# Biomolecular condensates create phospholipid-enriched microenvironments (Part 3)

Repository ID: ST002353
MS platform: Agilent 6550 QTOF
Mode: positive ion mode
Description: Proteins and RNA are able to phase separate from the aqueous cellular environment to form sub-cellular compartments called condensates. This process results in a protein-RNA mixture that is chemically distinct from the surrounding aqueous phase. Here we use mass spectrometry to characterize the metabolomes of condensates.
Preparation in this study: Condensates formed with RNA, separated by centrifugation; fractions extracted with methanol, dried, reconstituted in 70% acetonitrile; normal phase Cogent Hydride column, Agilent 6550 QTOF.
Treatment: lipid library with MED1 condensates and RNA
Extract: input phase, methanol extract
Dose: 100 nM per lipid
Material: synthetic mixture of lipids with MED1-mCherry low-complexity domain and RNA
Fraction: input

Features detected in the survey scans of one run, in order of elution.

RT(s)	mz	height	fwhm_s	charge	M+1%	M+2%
1531	81.029	5.3e3	25	-	-	-
1531	301.169	4.2e3	6	-	-	-
1531	157.085	4.1e3	23	-	-	-
1531	260.150	3.7e3	26	-	-	-
1531	166.057	3.4e3	12	-	-	-
1531	391.283	2.3e3	8	-	-	-
1532	64.014	7.5e3	32	-	-	-
1532	274.220	4.8e3	26	-	-	-
1532	288.235	2.8e3	10	-	-	-
1533	367.221	2.6e4	120	-	-	-
1533	337.060	1.8e4	24	-	-	-
1533	629.151	7.1e3	24	-	-	-
1533	297.226	5.3e3	19	-	-	-
1533	57.068	4.5e3	27	-	-	-
1533	373.058	3.4e3	14	-	-	-
1533	189.126	2.4e3	8	-	-	-
1534	351.077	1.8e4	34	-	-	-
1534	427.279	1.2e4	98	-	-	-
1534	651.133	3.8e3	15	-	-	-
1534	345.201	3.4e3	12	-	-	-
1534	256.157	3.0e3	14	-	-	-
1534	115.079	3.0e3	9	-	-	-
1534	363.252	2.0e3	7	-	-	-
1535	371.248	3.4e4	111	1	21	-
1535	379.181	3.2e4	22	-	-	-
1535	359.043	6.2e3	21	-	-	-
1535	317.056	5.6e3	19	-	-	-
1536	353.238	2.5e4	136	-	-	-
1536	643.167	5.6e3	23	-	-	-
1536	313.146	4.3e3	18	-	-	-
1536	314.200	3.2e3	16	-	-	-
1536	665.149	2.8e3	12	-	-	-
1536	228.200	2.7e3	20	-	-	-
1536	337.309	2.5e3	8	-	-	-
1536	129.059	2.5e3	10	-	-	-
1537	121.061	4.4e3	23	-	-	-
1537	169.119	4.0e3	19	-	-	-
1537	317.206	3.1e3	20	-	-	-
1537	245.143	2.9e3	10	-	-	-
1537	188.094	2.1e3	8	-	-	-
